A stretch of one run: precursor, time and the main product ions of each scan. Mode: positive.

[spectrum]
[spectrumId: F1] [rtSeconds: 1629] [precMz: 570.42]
{568.3424, 23}
{551.2979, 22}
{490.3400, 49}
{489.3360, 148}
{479.1926, 34}
{447.2936, 23}
{427.3026, 20}
{411.1394, 25}
{389.2510, 24}
{329.1712, 27}
{313.2036, 30}
{309.2029, 18}
{299.1893, 18}
{283.2628, 28}
{266.1729, 43}
{245.0692, 27}
{231.0537, 30}
{229.2069, 24}
{228.2041, 234}
{227.2008, 999}
{184.0736, 18}
{177.1124, 18}

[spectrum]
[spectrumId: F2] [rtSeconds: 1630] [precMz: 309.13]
{309.1306, 296}
{293.1801, 27}
{250.1776, 35}
{237.0280, 37}
{221.0325, 16}
{209.0330, 28}
{197.0782, 41}
{191.0224, 78}
{178.0576, 23}
{177.0545, 156}
{173.0123, 33}
{165.0070, 46}
{151.0962, 20}
{150.0266, 117}
{149.0233, 999}
{146.9963, 55}
{135.0437, 18}
{128.9858, 21}
{100.9912, 29}
{97.1015, 15}
{95.0859, 14}
{89.0601, 27}

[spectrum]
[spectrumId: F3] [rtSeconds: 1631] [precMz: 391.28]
{389.2566, 60}
{357.0683, 46}
{356.0688, 45}
{329.1692, 70}
{313.2357, 46}
{313.2034, 45}
{299.1898, 52}
{291.1244, 50}
{287.0063, 47}
{286.0093, 48}
{281.1715, 48}
{275.1529, 186}
{269.0327, 49}
{262.1779, 47}
{257.1421, 119}
{251.0223, 46}
{249.0642, 96}
{231.0538, 198}
{227.2005, 146}
{167.0340, 70}
{150.0267, 88}
{149.0234, 999}

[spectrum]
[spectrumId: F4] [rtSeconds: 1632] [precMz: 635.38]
{635.3740, 999}
{633.4186, 813}
{577.1290, 10}
{576.4600, 11}
{533.3623, 10}
{394.2994, 13}
{339.2195, 26}
{331.2177, 15}
{330.1750, 34}
{329.2076, 9}
{329.1721, 161}
{321.2075, 12}
{313.2040, 12}
{311.1903, 18}
{309.2028, 102}
{293.1771, 9}
{266.1715, 9}
{233.1746, 18}
{217.0474, 20}
{177.1112, 9}
{175.1331, 39}

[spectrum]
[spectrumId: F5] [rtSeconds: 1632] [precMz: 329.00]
{327.3831, 12}
{313.2044, 85}
{311.1895, 19}
{303.1833, 25}
{295.1959, 14}
{293.1777, 10}
{285.1728, 21}
{275.1525, 64}
{268.2646, 14}
{257.1418, 34}
{218.0506, 11}
{217.0472, 97}
{176.9891, 37}
{174.9920, 101}
{171.0053, 12}
{98.9846, 999}
{95.0861, 12}

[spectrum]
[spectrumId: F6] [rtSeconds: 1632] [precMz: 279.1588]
{209.0330, 32}
{191.0226, 78}
{183.0176, 61}
{179.0001, 237}
{165.0070, 152}
{160.9895, 90}
{150.0266, 95}
{149.0233, 999}
{146.9963, 61}
{145.0173, 23}
{136.9532, 95}
{119.0019, 24}
{118.9428, 108}
{100.9914, 76}
{98.9758, 23}
{95.0861, 35}
{84.9602, 25}
{83.0861, 23}
{81.0705, 31}
{69.0706, 27}
{57.0707, 187}
{56.9656, 35}

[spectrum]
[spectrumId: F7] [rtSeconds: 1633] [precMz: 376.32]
{376.3175, 999}
{374.3602, 71}
{374.3022, 733}
{374.2352, 142}
{374.1364, 77}
{333.2500, 99}
{313.2059, 102}
{303.1844, 137}
{291.1246, 75}
{288.0071, 75}
{285.1734, 132}
{275.1526, 248}
{263.0793, 226}
{257.1422, 152}
{255.2307, 78}
{245.0692, 437}
{227.2003, 165}
{221.0329, 67}
{203.0229, 86}
{185.0809, 94}
{129.0182, 68}
{109.1013, 71}

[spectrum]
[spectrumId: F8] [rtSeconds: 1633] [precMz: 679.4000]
{679.3984, 999}
{677.4449, 627}
{607.3821, 6}
{551.3301, 13}
{495.2656, 18}
{395.1573, 33}
{395.1032, 16}
{394.2994, 35}
{393.2972, 133}
{375.2984, 10}
{374.3025, 48}
{340.3490, 8}
{339.2121, 8}
{313.1980, 8}
{310.1999, 10}
{309.1967, 75}
{295.1658, 8}

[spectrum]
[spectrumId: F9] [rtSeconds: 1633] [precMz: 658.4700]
{656.3912, 17}
{621.4176, 38}
{578.3766, 23}
{577.3790, 60}
{563.3762, 58}
{561.4015, 36}
{506.3380, 17}
{505.3331, 60}
{448.2946, 19}
{447.2926, 77}
{389.2503, 74}
{374.3029, 90}
{339.2207, 22}
{331.2092, 29}
{329.1711, 27}
{321.2406, 27}
{320.2565, 43}
{319.2247, 23}
{316.3200, 22}
{313.1997, 30}
{228.2038, 190}
{227.2004, 999}

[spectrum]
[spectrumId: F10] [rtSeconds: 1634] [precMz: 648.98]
{647.4341, 539}
{579.3494, 66}
{521.3060, 66}
{463.2679, 61}
{363.1959, 76}
{310.2065, 299}
{309.2031, 999}

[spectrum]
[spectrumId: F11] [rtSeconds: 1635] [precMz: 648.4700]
{637.3924, 22}
{579.3469, 23}
{521.3067, 25}
{463.2660, 30}
{363.1960, 36}
{360.3235, 18}
{311.2135, 28}
{310.2066, 217}
{309.2032, 999}
{233.1741, 17}

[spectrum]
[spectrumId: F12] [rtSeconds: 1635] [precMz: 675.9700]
{674.3314, 248}
{673.3297, 220}
{638.3981, 115}
{637.3929, 276}
{594.3730, 122}
{593.3701, 110}
{580.3549, 121}
{579.3513, 297}
{522.3117, 96}
{521.3082, 317}
{463.2667, 327}
{405.2246, 169}
{390.2999, 100}
{339.3451, 190}
{338.3413, 666}
{322.3188, 113}
{321.3149, 376}
{309.2036, 186}
{303.3044, 340}
{229.2070, 111}
{228.2039, 681}
{227.2005, 999}

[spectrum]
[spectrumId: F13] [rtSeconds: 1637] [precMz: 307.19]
{305.3028, 26}
{305.1564, 50}
{237.0279, 32}
{209.0333, 18}
{197.0784, 32}
{191.0225, 67}
{178.0574, 18}
{177.0545, 170}
{173.0117, 19}
{165.0070, 39}
{158.0893, 22}
{157.0859, 27}
{151.0961, 18}
{150.0266, 89}
{149.0232, 999}
{146.9962, 29}
{128.9862, 14}
{111.0444, 18}
{100.9912, 14}
{89.0602, 35}

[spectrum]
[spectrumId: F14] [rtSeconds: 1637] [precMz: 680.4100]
{680.4036, 999}
{678.4465, 302}
{677.4428, 27}
{551.3231, 14}
{495.2604, 18}
{395.1618, 29}
{395.1055, 23}
{394.2990, 40}
{393.2969, 98}
{376.3208, 32}
{374.3030, 40}
{316.3173, 11}
{313.2008, 12}
{310.2021, 12}
{309.2027, 67}

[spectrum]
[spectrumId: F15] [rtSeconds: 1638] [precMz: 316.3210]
{316.3207, 999}
{298.3100, 33}
{275.1527, 12}
{257.1422, 10}
{203.0227, 10}
{107.0900, 21}
{106.0867, 569}
{102.0919, 7}
{89.0795, 13}
{88.0763, 245}
{85.1018, 59}
{71.0863, 82}
{70.0659, 62}
{58.0740, 7}
{57.0707, 94}

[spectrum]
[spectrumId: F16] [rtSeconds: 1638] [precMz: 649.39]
{649.3917, 999}
{647.4335, 88}
{533.3672, 8}
{310.2064, 42}
{309.2029, 77}

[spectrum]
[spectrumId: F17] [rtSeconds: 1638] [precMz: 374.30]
{374.3025, 999}
{358.1038, 208}
{356.0689, 95}
{344.0836, 87}
{343.0807, 345}
{333.2476, 91}
{331.2157, 188}
{314.2081, 88}
{313.2044, 418}
{303.1836, 246}
{288.0078, 98}
{287.0067, 363}
{286.0094, 425}
{285.1733, 219}
{285.0096, 265}
{283.2622, 96}
{275.1526, 117}
{269.2668, 104}
{263.0791, 86}
{255.2305, 89}
{245.0695, 136}
{195.0836, 125}

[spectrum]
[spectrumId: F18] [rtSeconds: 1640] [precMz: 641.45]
{561.3819, 25}
{447.2927, 22}
{389.2495, 23}
{331.2124, 28}
{313.2035, 46}
{311.1887, 28}
{302.1443, 27}
{301.1411, 33}
{283.2630, 63}
{256.2351, 95}
{255.2316, 653}
{253.1407, 21}
{231.0541, 26}
{228.2038, 155}
{227.2004, 999}
{157.0860, 80}
{133.0860, 110}
{117.0912, 48}
{113.0599, 29}
{111.0444, 32}
{95.0862, 24}
{89.0603, 210}

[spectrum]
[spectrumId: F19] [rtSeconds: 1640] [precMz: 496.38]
{494.3181, 50}
{479.3366, 28}
{478.3289, 61}
{418.2652, 18}
{417.2613, 66}
{411.2775, 29}
{410.2705, 115}
{409.2939, 28}
{394.3003, 28}
{331.2157, 17}
{313.2738, 31}
{313.2042, 33}
{309.2039, 46}
{269.0334, 32}
{266.1717, 21}
{251.0221, 19}
{231.0536, 19}
{228.2038, 170}
{227.2004, 999}
{185.0770, 44}
{184.0733, 766}
{157.0839, 23}

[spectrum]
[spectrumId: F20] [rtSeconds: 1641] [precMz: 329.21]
{329.2079, 25}
{327.3814, 13}
{313.2043, 113}
{312.3267, 11}
{311.1891, 21}
{303.1829, 38}
{295.1927, 23}
{285.1737, 35}
{275.1524, 69}
{268.2631, 17}
{259.0092, 16}
{257.1415, 43}
{231.0540, 12}
{218.0506, 17}
{217.0472, 109}
{176.9891, 39}
{174.9919, 99}
{109.1016, 14}
{98.9846, 999}
{95.0860, 12}

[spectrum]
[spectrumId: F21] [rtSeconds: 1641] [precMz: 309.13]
{309.1307, 80}
{250.1772, 29}
{231.0899, 28}
{220.0024, 28}
{205.9872, 28}
{192.0081, 38}
{191.0222, 37}
{190.0288, 32}
{189.9920, 31}
{178.0580, 34}
{177.0545, 170}
{175.9769, 31}
{165.9923, 33}
{165.0072, 60}
{150.0267, 122}
{149.0233, 999}
{148.9909, 44}
{146.9959, 55}
{131.0016, 35}
{128.9859, 35}
{100.9915, 63}
{89.0604, 31}

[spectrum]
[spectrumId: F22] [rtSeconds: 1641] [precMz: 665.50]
{663.4258, 999}
{637.3930, 15}
{621.4188, 16}
{579.3505, 19}
{563.3765, 22}
{521.3086, 18}
{505.3347, 21}
{463.2639, 19}
{447.2927, 26}
{405.2236, 13}
{394.3000, 11}
{389.2504, 19}
{339.2162, 14}
{330.1755, 29}
{329.1721, 197}
{316.3207, 13}
{311.2935, 11}
{233.1747, 16}
{217.0473, 18}

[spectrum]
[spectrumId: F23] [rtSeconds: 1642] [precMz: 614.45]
{612.9141, 144}
{612.4160, 176}
{534.3564, 24}
{533.3508, 61}
{517.3711, 12}
{467.2083, 11}
{449.1980, 12}
{383.2040, 26}
{360.3238, 11}
{330.1755, 34}
{329.1720, 206}
{316.3214, 12}
{313.2045, 29}
{310.2065, 76}
{309.2032, 559}
{245.0688, 15}
{231.0542, 23}
{229.2062, 18}
{228.2038, 204}
{227.2004, 999}
{217.0480, 19}
{177.1122, 15}

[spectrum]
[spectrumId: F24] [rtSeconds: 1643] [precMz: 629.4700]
{627.3557, 11}
{621.4178, 16}
{563.3769, 22}
{550.3400, 15}
{549.3414, 45}
{505.3336, 26}
{447.2917, 30}
{389.2509, 27}
{331.2106, 11}
{329.1692, 12}
{313.2025, 19}
{311.1892, 18}
{309.2030, 10}
{301.1408, 11}
{293.2083, 13}
{291.1910, 13}
{231.0539, 10}
{229.2061, 16}
{228.2037, 189}
{227.2003, 999}
{175.1330, 19}

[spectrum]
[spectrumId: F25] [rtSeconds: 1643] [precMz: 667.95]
{667.9458, 665}
{666.4279, 277}
{665.4287, 468}
{637.3949, 165}
{621.4189, 343}
{579.3488, 203}
{563.3795, 365}
{521.3045, 231}
{505.3338, 424}
{463.2645, 220}
{447.2925, 538}
{389.2498, 411}
{383.2025, 236}
{359.0277, 400}
{331.2090, 204}
{330.1745, 293}
{329.1717, 999}
{313.1993, 168}
{311.2930, 209}
{283.2629, 256}
{255.2327, 221}
{233.1736, 170}

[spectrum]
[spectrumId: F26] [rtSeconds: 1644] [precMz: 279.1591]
{209.0330, 31}
{191.0226, 93}
{183.0176, 49}
{179.0001, 329}
{173.0121, 31}
{165.0070, 157}
{160.9895, 171}
{150.0266, 93}
{149.0233, 999}
{146.9964, 108}
{145.0173, 28}
{136.9532, 117}
{128.9860, 36}
{118.9429, 204}
{109.1015, 28}
{100.9914, 106}
{98.9758, 30}
{95.0860, 41}
{84.9603, 32}
{81.0705, 38}
{57.0707, 195}
{56.9656, 36}

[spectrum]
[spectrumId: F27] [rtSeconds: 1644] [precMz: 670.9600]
{670.9559, 972}
{668.4486, 10}
{593.3654, 28}
{564.3760, 11}
{563.3737, 11}
{505.3352, 18}
{448.2979, 13}
{447.2928, 22}
{393.2974, 19}
{389.2500, 15}
{384.2069, 15}
{383.2036, 48}
{331.2123, 12}
{313.2015, 16}
{311.2938, 17}
{309.2024, 15}
{283.2623, 15}
{255.2319, 21}
{253.1405, 10}
{231.0539, 14}
{228.2038, 55}
{227.2003, 999}

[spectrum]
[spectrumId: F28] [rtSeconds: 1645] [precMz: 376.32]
{376.3176, 999}
{374.3588, 54}
{374.3026, 755}
{374.1346, 86}
{344.0841, 47}
{333.2483, 79}
{314.2067, 74}
{313.2047, 65}
{309.2031, 59}
{303.1831, 115}
{288.0058, 62}
{285.1733, 116}
{275.1521, 122}
{263.0798, 176}
{257.1422, 102}
{255.2303, 69}
{245.0693, 262}
{227.2006, 141}
{203.0217, 77}
{185.0806, 272}
{135.1168, 51}
{129.0184, 186}

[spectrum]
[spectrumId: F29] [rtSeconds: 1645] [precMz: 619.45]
{617.4535, 216}
{579.3464, 99}
{521.3071, 124}
{394.3004, 133}
{393.2992, 189}
{353.1994, 100}
{331.2215, 109}
{329.1696, 159}
{313.2362, 387}
{310.2065, 280}
{309.2030, 999}
{281.1708, 85}
{175.1331, 276}

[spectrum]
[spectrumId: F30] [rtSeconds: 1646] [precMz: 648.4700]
{579.3475, 12}
{463.2669, 27}
{405.2226, 13}
{394.2994, 12}
{313.2050, 11}
{311.2122, 16}
{310.2066, 259}
{309.2032, 999}
{293.1776, 10}
{233.1738, 15}

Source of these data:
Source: Theonella swinhoei
Instrument: Q Exactive
Preparation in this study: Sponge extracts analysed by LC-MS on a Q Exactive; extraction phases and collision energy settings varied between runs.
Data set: Theonella swinhoei (white chemotype)
MassIVE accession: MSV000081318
